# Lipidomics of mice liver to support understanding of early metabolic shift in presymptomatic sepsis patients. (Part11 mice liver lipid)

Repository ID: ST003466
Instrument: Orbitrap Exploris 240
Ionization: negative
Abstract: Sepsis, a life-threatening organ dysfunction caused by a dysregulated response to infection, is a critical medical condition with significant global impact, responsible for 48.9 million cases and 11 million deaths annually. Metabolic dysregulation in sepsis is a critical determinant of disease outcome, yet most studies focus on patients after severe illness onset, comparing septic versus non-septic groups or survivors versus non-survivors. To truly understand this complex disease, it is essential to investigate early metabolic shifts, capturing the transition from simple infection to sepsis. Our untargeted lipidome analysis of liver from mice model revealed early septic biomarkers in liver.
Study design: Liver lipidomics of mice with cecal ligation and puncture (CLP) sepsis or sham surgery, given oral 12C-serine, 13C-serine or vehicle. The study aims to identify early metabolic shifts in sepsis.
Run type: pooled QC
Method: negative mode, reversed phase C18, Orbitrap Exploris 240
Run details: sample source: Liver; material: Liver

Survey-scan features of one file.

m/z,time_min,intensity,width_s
921.150,9.51,1.1e6,12
982.131,9.51,7.2e5,11
875.145,9.51,6.9e5,13
948.180,9.51,6.0e5,11
998.095,9.51,6.0e5,9
863.163,9.51,5.6e5,13
971.109,9.51,4.8e5,10
1009.124,9.51,3.6e5,12
976.266,9.51,2.4e5,9
985.134,9.51,1.4e5,12
970.203,9.52,7.8e5,9
996.095,9.52,5.2e5,6
960.078,9.52,1.7e5,6
913.120,9.52,1.6e5,7
964.072,9.52,1.4e5,7
963.117,9.53,1.9e5,11
434.872,9.53,1.5e5,7
947.180,9.54,1.0e6,12
1006.124,9.54,8.2e5,11
972.106,9.54,7.0e5,10
970.108,9.54,6.7e5,9
999.095,9.54,3.6e5,8
962.084,9.54,2.3e5,8
1051.191,9.54,2.0e5,7
1081.150,9.54,1.6e5,8
1080.143,9.54,1.4e5,10
973.201,9.55,3.5e5,9
1037.119,9.55,2.8e5,11
1039.118,9.55,2.3e5,9
219.845,9.55,2.1e5,9
1095.219,9.57,4.1e5,7
766.539,9.57,3.1e5,10
1018.203,9.57,2.9e5,8
1017.202,9.57,2.3e5,9
801.126,9.58,8.0e5,11
1019.201,9.58,3.4e5,7
661.369,9.61,1.5e5,7
595.100,9.62,8.8e5,12
981.224,9.62,6.9e5,11
1030.160,9.62,2.1e5,9
1042.511,9.62,1.5e5,15
599.500,9.63,7.6e5,9
652.473,9.63,4.6e5,7
991.569,9.63,2.9e5,14
955.121,9.63,2.2e5,18
969.574,9.63,1.5e5,14
907.558,9.64,2.2e5,13
595.487,9.64,2.0e5,9
371.066,9.64,1.8e5,10
897.152,9.65,2.1e5,24
1050.455,9.65,1.9e5,13
990.497,9.65,1.5e5,15
671.398,9.66,2.5e5,9
927.517,9.66,2.4e5,14
938.553,9.66,2.3e5,15
952.513,9.66,2.0e5,11
681.427,9.66,1.7e5,8
984.549,9.67,1.1e6,14
1052.535,9.67,5.1e5,16
974.523,9.67,1.8e5,17
875.509,9.67,1.7e5,13
889.509,9.67,1.5e5,13
1013.089,9.68,1.1e6,8
895.154,9.68,7.2e5,24
743.138,9.68,6.8e5,11
988.484,9.68,4.8e5,14
848.497,9.68,2.1e5,14
937.183,9.68,1.5e5,9
844.562,9.69,6.7e5,14
297.047,9.69,5.2e5,13
997.076,9.69,3.7e5,10
507.121,9.69,3.5e5,13
951.233,9.69,3.4e5,11
912.549,9.69,2.8e5,16
789.145,9.69,2.5e5,10
445.085,9.69,2.2e5,10
904.519,9.69,1.8e5,14
491.359,9.69,1.7e5,13
954.231,9.69,1.7e5,11
877.214,9.70,4.7e5,9
995.077,9.70,3.7e5,10
986.554,9.70,2.1e5,14
968.571,9.70,1.9e5,15
999.074,9.70,1.7e5,11
910.483,9.70,1.6e5,16
920.496,9.71,9.8e5,13
461.116,9.71,7.8e5,11
593.122,9.71,6.5e5,9
249.978,9.71,6.4e5,3
235.926,9.71,4.9e5,3
906.556,9.71,3.6e5,14
239.949,9.71,3.2e5,3
888.504,9.71,2.4e5,12
225.897,9.71,2.3e5,3
1120.523,9.71,1.9e5,18
1056.471,9.71,1.6e5,17
1131.134,9.71,1.5e5,11
653.089,9.71,1.5e5,7
990.566,9.73,4.8e5,16
871.581,9.73,2.4e5,16
